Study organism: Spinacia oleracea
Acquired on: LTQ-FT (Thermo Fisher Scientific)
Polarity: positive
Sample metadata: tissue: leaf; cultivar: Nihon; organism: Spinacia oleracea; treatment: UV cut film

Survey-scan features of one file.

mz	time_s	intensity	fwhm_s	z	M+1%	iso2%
460.194	910	2.1e4	8	-	-	-
552.863	910	1.9e4	12	-	-	-
789.800	910	1.8e4	14	-	-	-
502.604	910	1.5e4	10	-	-	-
921.423	910	1.4e4	28	-	-	-
394.905	910	1.4e4	14	-	-	-
425.281	910	1.4e4	12	-	-	-
1105.705	910	1.4e4	18	-	-	-
1382.108	910	1.4e4	38	-	-	-
460.721	910	1.3e4	12	-	-	-
368.579	910	1.1e4	14	-	-	-
789.791	913	1.4e4	28	-	-	-
236.184	913	1.3e4	14	-	-	-
1105.693	913	1.2e4	32	-	-	-
651.454	915	2.8e4	9	-	-	-
651.653	915	2.6e4	9	-	-	-
651.052	915	2.5e4	7	1	35	-
651.853	915	2.2e4	7	-	-	-
691.090	915	1.5e4	23	-	-	-
789.811	915	1.4e4	9	-	-	-
460.732	915	9.5e3	7	-	-	-
921.441	915	8.8e3	9	-	-	-
502.597	919	8.2e3	20	-	-	-
541.282	920	1.0e4	11	-	-	-
637.446	928	2.1e4	7	-	-	-
637.646	928	1.2e4	7	-	-	-
551.353	928	1.1e4	22	-	-	-
637.045	930	2.4e4	7	1	17	-
637.246	930	2.0e4	7	-	-	-
691.057	930	1.2e4	9	-	-	-
614.270	930	1.2e4	11	-	-	-
789.777	930	1.0e4	9	-	-	-
921.402	930	8.7e3	22	-	-	-
456.163	932	1.5e4	7	-	-	-
812.419	933	9.0e3	21	-	-	-
236.184	939	1.6e4	21	-	-	-
313.138	939	1.4e4	11	3	44	-
691.090	939	1.3e4	11	-	-	-
614.304	939	1.3e4	9	-	-	-
516.231	939	1.2e4	11	-	-	-
789.813	939	1.0e4	7	-	-	-
552.876	939	9.8e3	9	-	-	-
502.615	939	8.5e3	11	-	-	-
746.237	945	2.3e4	9	1	24	-
711.199	945	2.1e4	9	1	36	-
612.230	945	1.7e4	8	-	-	-
1382.116	945	8.5e3	39	-	-	-
394.908	945	8.5e3	23	-	-	-
460.724	945	8.3e3	23	-	-	-
789.799	946	1.2e4	22	-	-	-
350.117	950	1.8e4	11	1	22	-
730.799	950	1.6e4	6	2	75	-
731.048	950	1.2e4	8	-	-	-
691.064	952	1.3e4	19	-	-	-
552.855	952	1.0e4	19	-	-	-
614.284	954	1.2e4	13	-	-	-
789.786	954	1.0e4	17	-	-	-
541.282	958	1.2e4	47	-	-	-
236.184	960	1.5e4	9	-	-	-
612.230	961	9.7e3	9	1	21	-
434.725	963	2.9e4	9	2	45	-
691.090	963	1.4e4	13	-	-	-
614.305	963	1.3e4	19	-	-	-
789.815	963	1.1e4	9	-	-	-
394.914	963	9.1e3	34	-	-	-
614.332	967	9.2e3	6	-	-	-
552.885	967	9.0e3	13	-	-	-
789.829	967	8.4e3	11	-	-	-
236.184	971	1.4e4	15	-	-	-
394.907	971	8.8e3	9	-	-	-
691.052	974	1.2e4	9	-	-	-
789.775	974	8.4e3	17	-	-	-
298.186	974	8.4e3	7	-	-	-
614.272	976	1.2e4	11	-	-	-
552.843	976	9.6e3	9	-	-	-
614.282	976	9.2e3	15	-	-	-
691.064	976	9.1e3	15	-	-	-
499.266	976	8.2e3	17	-	-	-
350.117	978	2.1e4	17	1	22	-
540.613	982	3.0e4	79	-	-	-
541.485	982	1.4e4	9	-	-	-
425.280	982	8.9e3	15	-	-	-
502.617	984	8.9e3	11	-	-	-
691.075	986	1.4e4	30	-	-	-
614.291	986	1.4e4	17	-	-	-
541.282	986	1.2e4	20	-	-	-
502.604	986	9.1e3	24	-	-	-
552.864	987	1.2e4	24	-	-	-
792.217	987	9.1e3	7	-	-	-
518.676	989	9.0e3	9	-	-	-
236.184	991	1.6e4	37	-	-	-
540.613	993	3.0e4	62	-	-	-
425.283	993	8.7e3	30	-	-	-
717.754	995	2.7e4	8	-	-	-
717.504	995	2.1e4	9	2	86	-
717.253	995	1.8e4	9	1	49	-
229.155	995	9.1e3	9	-	-	-
381.036	995	8.8e3	90	-	-	-
551.353	997	1.1e4	103	-	-	-
502.611	999	8.7e3	24	-	-	-
